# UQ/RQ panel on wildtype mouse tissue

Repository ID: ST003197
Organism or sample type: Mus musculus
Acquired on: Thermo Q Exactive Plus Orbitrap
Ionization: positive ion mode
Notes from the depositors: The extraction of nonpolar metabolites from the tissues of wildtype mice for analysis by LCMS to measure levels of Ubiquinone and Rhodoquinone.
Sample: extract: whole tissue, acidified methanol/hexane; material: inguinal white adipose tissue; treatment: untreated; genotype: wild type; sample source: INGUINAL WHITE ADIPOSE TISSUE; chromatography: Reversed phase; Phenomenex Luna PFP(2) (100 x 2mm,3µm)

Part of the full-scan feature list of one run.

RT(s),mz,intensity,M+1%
444,878.8,2.6e4,-
444,942.3,2.0e4,81
444,817.6,1.2e4,-
444,730.6,1.7e4,-
444,754.5,1.0e4,-
445,645.5,2.5e4,-
445,773.6,1.9e4,-
445,757.6,1.7e4,-
445,942.7,3.0e4,-
445,966.7,2.6e4,-
445,601.5,2.4e4,-
445,767.5,1.7e4,-
445,661.5,1.5e4,-
445,771.6,1.4e4,-
445,829.6,1.4e4,-
445,805.6,9.6e3,-
446,652.5,3.1e4,-
447,653.5,2.6e4,37
447,672.5,1.8e4,-
447,878.8,3.8e4,-
447,651.5,3.6e4,-
447,929.3,2.3e4,67
448,850.8,3.1e4,-
448,605.5,2.1e4,-
448,773.6,2.0e4,-
448,657.5,1.8e4,-
449,843.7,1.7e4,-
449,829.6,1.4e4,-
449,795.6,1.3e4,-
449,656.5,1.1e4,-
449,981.7,1.1e4,-
449,633.6,1.0e4,-
449,834.5,9.5e3,-
449,685.4,4.7e4,-
449,610.6,1.6e4,-
450,602.5,9.7e3,-
450,634.5,4.1e4,-
450,652.4,3.6e4,-
450,773.6,1.8e4,-
450,890.8,1.1e4,-
450,977.7,9.3e3,-
451,757.6,1.4e4,-
451,700.5,1.3e4,-
451,781.6,1.2e4,-
452,657.5,2.0e4,-
452,833.6,1.4e4,-
452,875.7,1.2e4,-
452,958.7,9.3e3,-
452,610.6,2.3e4,-
452,696.6,2.2e4,-
452,771.6,1.4e4,-
452,817.5,1.2e4,-
453,877.8,4.2e4,-
453,888.8,1.8e4,-
453,790.6,1.0e4,-
453,943.7,2.7e4,-
453,628.5,2.4e4,-
453,757.6,1.4e4,-
453,844.7,9.4e3,-
454,815.6,1.2e4,-
455,668.6,3.5e4,-
455,916.3,1.4e4,92
455,773.6,1.9e4,-
455,611.6,1.0e4,-
456,601.5,2.0e4,48
456,730.6,1.5e4,-
457,944.7,2.0e4,-
457,843.7,2.0e4,-
457,771.6,1.7e4,67
457,758.6,1.6e4,-
457,815.6,1.5e4,-
457,639.6,1.2e4,-
457,618.6,9.0e3,59
458,613.6,2.6e4,-
458,857.7,2.3e4,-
458,773.6,2.1e4,-
458,829.6,1.5e4,-
458,817.6,1.3e4,-
458,668.6,3.8e4,-
458,696.7,3.2e4,45
458,610.6,2.5e4,-
458,688.5,2.1e4,-
458,646.8,1.0e4,-
458,960.7,1.0e4,-
458,684.4,1.0e4,-
459,880.8,1.7e4,-
460,855.7,2.8e4,84
460,717.5,1.1e4,-
460,610.6,2.5e4,-
460,659.5,1.3e4,-
460,771.6,1.2e4,-
460,818.6,1.1e4,-
460,664.6,8.8e3,-
461,668.6,4.2e4,-
461,696.6,3.5e4,48
461,638.6,3.3e4,-
461,640.6,2.5e4,37
461,657.5,1.9e4,-
461,661.5,1.2e4,-
462,823.6,1.9e4,-
462,856.7,1.7e4,-
462,781.6,1.3e4,-
462,833.5,1.2e4,-
462,844.7,1.1e4,-
462,741.5,9.6e3,-
462,943.7,2.5e4,-
462,601.5,1.7e4,-
462,900.8,1.6e4,-
462,873.7,1.4e4,-
462,699.5,9.8e3,-
463,612.6,4.6e4,-
463,743.5,1.1e4,-
464,666.6,2.4e4,52
464,852.7,1.1e4,-
464,652.6,9.9e3,-
465,696.7,3.5e4,-
465,879.8,3.2e4,-
465,843.7,1.8e4,-
465,773.6,1.8e4,-
465,639.6,1.5e4,-
466,628.5,2.5e4,-
466,877.7,1.9e4,-
466,693.5,1.7e4,-
466,657.5,1.7e4,-
466,661.5,1.3e4,-
466,646.7,1.3e4,-
466,731.6,1.2e4,-
466,852.7,1.1e4,-
467,667.5,1.7e4,-
467,876.8,1.3e4,-
467,818.6,9.3e3,-
468,773.5,1.8e4,-
468,798.6,1.2e4,-
468,694.5,1.0e4,-
468,854.7,1.0e4,-
468,743.5,9.8e3,-
468,665.5,3.7e4,53
468,613.6,2.4e4,55
468,729.5,1.4e4,-
469,932.7,4.1e4,-
469,857.7,3.2e4,-
469,877.7,2.9e4,-
469,890.8,2.1e4,-
469,903.8,2.0e4,-
469,659.5,1.7e4,-
469,771.6,1.4e4,-
469,611.4,1.2e4,-
469,833.6,1.1e4,55
469,972.7,1.0e4,-
469,601.5,2.1e4,-
469,843.7,2.0e4,68
469,829.6,1.7e4,-
469,771.6,1.5e4,-
469,662.7,1.2e4,-
469,611.6,1.1e4,-
469,714.7,1.0e4,-
470,757.6,1.9e4,-
470,815.6,1.9e4,-
470,822.6,1.1e4,-
471,668.6,3.7e4,-
471,730.6,1.7e4,-
471,697.7,1.5e4,-
471,796.6,1.3e4,-
471,743.5,1.2e4,-
471,639.6,1.0e4,-
471,700.5,9.8e3,-
472,780.6,1.0e4,-
472,695.5,9.6e3,-
472,864.8,9.2e3,-
473,857.7,3.2e4,-
473,787.6,2.6e4,-
473,628.5,2.3e4,-
473,874.8,2.3e4,-
473,774.6,2.1e4,-
473,757.6,1.9e4,-
473,873.7,1.5e4,-
473,656.5,1.2e4,-
473,817.6,1.2e4,-
473,973.7,1.2e4,-
474,610.6,2.6e4,-
474,703.5,1.2e4,-
474,833.6,1.1e4,-
474,725.5,1.1e4,-
474,902.8,1.1e4,-
474,960.7,1.0e4,-
476,610.6,2.6e4,-
476,659.5,2.0e4,-
476,699.5,1.1e4,-
476,684.4,9.4e3,-
476,641.6,9.3e3,-
476,743.5,9.2e3,-
476,661.5,1.2e4,-
477,668.6,3.7e4,-
477,629.5,1.6e4,-
478,943.7,2.7e4,-
478,616.6,2.5e4,21
478,657.5,2.3e4,-
478,877.7,1.8e4,-
478,717.5,1.1e4,-
479,857.7,3.0e4,-
479,773.6,2.1e4,-
479,771.6,1.3e4,-
479,646.8,1.2e4,-
480,610.6,2.8e4,-
480,613.6,2.8e4,-
480,628.5,2.3e4,-
480,757.6,2.1e4,-
480,843.7,2.1e4,55
480,835.6,1.9e4,-
480,721.5,1.7e4,-
480,730.6,1.6e4,-
480,829.6,1.5e4,-
480,659.5,1.5e4,-
480,662.7,1.2e4,48
481,852.7,1.1e4,-
481,782.6,1.1e4,-
481,681.5,2.8e4,-
481,877.7,2.2e4,-
481,817.6,1.2e4,82
481,943.7,3.3e4,-
481,696.7,2.8e4,53
481,669.6,1.8e4,-
481,833.5,1.1e4,-
481,639.6,9.3e3,-
481,876.8,9.4e3,-
481,738.5,9.3e3,-
481,661.5,1.4e4,-
482,668.6,3.5e4,-
482,687.4,1.8e4,-
482,646.7,1.2e4,-
482,877.7,1.8e4,-
482,638.6,2.2e4,-
482,659.5,1.5e4,-
482,656.5,1.1e4,-
482,829.6,1.3e4,-
482,943.7,2.7e4,-
482,773.6,2.1e4,-
482,631.5,1.9e4,-
482,757.6,1.8e4,-
482,744.6,1.3e4,-
482,873.8,1.3e4,-
483,668.6,3.5e4,-
483,638.6,2.3e4,-
483,854.7,9.6e3,-
483,696.7,3.0e4,-
483,672.5,2.2e4,-
483,874.8,2.0e4,-
483,604.6,1.8e4,-
483,629.5,2.3e4,-
483,766.5,2.2e4,-
483,773.6,1.9e4,-
483,900.8,1.8e4,-
483,661.5,1.3e4,-
483,857.7,3.7e4,-
483,610.6,2.5e4,-
483,840.7,2.4e4,-
483,657.5,2.0e4,-
483,829.6,1.8e4,-
483,771.6,1.4e4,78
483,641.6,1.1e4,-
483,744.6,1.1e4,-
483,844.7,1.5e4,-
483,646.8,1.0e4,-
483,656.5,1.1e4,-
483,757.6,2.0e4,-
483,601.5,1.7e4,-
484,659.5,1.6e4,-
484,639.6,8.9e3,-
484,877.7,2.2e4,-
484,657.5,1.7e4,-
484,875.7,1.3e4,-
484,848.7,1.1e4,-
484,696.7,2.4e4,58
484,771.6,1.5e4,-
484,611.6,1.1e4,-
484,773.6,2.0e4,-
484,817.6,1.6e4,59
484,943.7,3.0e4,-
484,927.2,2.8e4,-
484,929.2,2.4e4,-
484,766.5,2.0e4,-
484,949.3,1.9e4,-
484,873.8,1.4e4,-
484,876.8,9.7e3,-
484,846.8,9.4e3,-
484,610.2,9.3e3,-
485,628.5,2.4e4,-
485,950.3,2.1e4,-
485,948.3,1.9e4,-
485,668.6,3.9e4,-
485,627.5,9.5e3,-
485,857.7,2.9e4,-
485,874.8,2.2e4,-
485,601.5,1.9e4,-
485,747.5,1.6e4,-
485,829.6,1.4e4,-
485,852.7,1.0e4,-
485,743.5,1.0e4,-
485,928.2,2.8e4,-
485,843.7,2.3e4,-
485,817.6,1.3e4,-
485,931.2,9.7e3,-
485,771.6,1.5e4,-
485,956.7,1.0e4,-
485,833.6,1.4e4,-
485,646.8,1.4e4,-
485,796.6,1.2e4,-
485,614.8,1.2e4,-
485,611.6,1.0e4,-
486,930.9,1.8e4,-
486,951.3,1.3e4,-
486,689.5,1.1e4,-
486,668.6,3.3e4,-
486,610.6,2.3e4,-
486,658.5,2.3e4,-
486,730.6,1.4e4,-
486,652.5,1.2e4,-
486,656.5,1.1e4,-
486,725.5,1.0e4,-
486,772.6,1.0e4,-
486,686.4,3.0e4,-
486,673.5,2.7e4,-
486,601.5,1.9e4,-
486,838.6,1.8e4,-
486,757.6,1.8e4,-
486,843.7,1.8e4,-
486,888.7,1.8e4,-
486,911.3,1.7e4,-
486,630.8,1.5e4,-
486,781.6,1.4e4,-
486,873.7,1.1e4,-
486,705.5,1.8e4,-
486,697.7,1.6e4,-
486,817.6,1.4e4,62
486,729.5,1.2e4,-
486,632.8,1.2e4,-
486,977.8,1.1e4,-
486,771.6,1.5e4,-
486,789.6,1.5e4,-
486,744.6,1.1e4,-
486,857.7,3.3e4,-
486,943.7,3.2e4,-
486,773.6,2.3e4,-
486,835.6,2.2e4,-
486,930.2,1.7e4,-
486,829.6,1.7e4,-
486,704.5,1.3e4,-
486,824.6,1.0e4,-
486,641.6,1.0e4,-
486,972.7,9.5e3,-
486,700.5,9.4e3,-
486,684.5,9.2e3,-
487,610.6,2.4e4,-
487,757.6,2.0e4,-
487,710.5,1.5e4,-
487,661.5,1.2e4,-
487,687.6,9.0e3,-
487,852.7,8.9e3,-
487,628.5,2.4e4,-
487,766.7,1.7e4,-
487,702.5,1.4e4,-
487,815.6,1.4e4,-
487,714.5,8.8e3,-
487,638.6,2.4e4,-
487,707.5,1.8e4,-
487,735.5,1.3e4,-
488,829.6,1.3e4,-
488,696.7,2.9e4,-
488,706.5,2.1e4,-
488,817.5,1.1e4,-
488,943.7,2.5e4,-
488,610.6,2.2e4,-
488,773.6,2.0e4,-
488,843.7,1.9e4,-
488,730.6,1.7e4,-
488,888.7,1.6e4,-
488,659.5,1.6e4,-
488,771.6,1.6e4,64
488,874.8,1.5e4,-
488,656.5,1.3e4,-
488,873.7,1.2e4,-
488,931.9,1.2e4,-
488,878.7,1.1e4,-
488,758.6,1.3e4,-
488,743.5,9.9e3,-
488,834.6,8.9e3,-
488,697.6,1.1e4,-
488,668.6,3.1e4,-
488,628.5,2.6e4,-
489,857.7,2.6e4,-
489,943.7,2.2e4,-
489,610.6,2.3e4,-
489,757.6,1.7e4,-
489,771.6,1.2e4,-
489,627.5,1.2e4,-
489,818.6,9.9e3,-
489,829.6,1.5e4,-
489,600.6,1.5e4,-
489,605.5,2.1e4,-
489,697.6,1.1e4,58
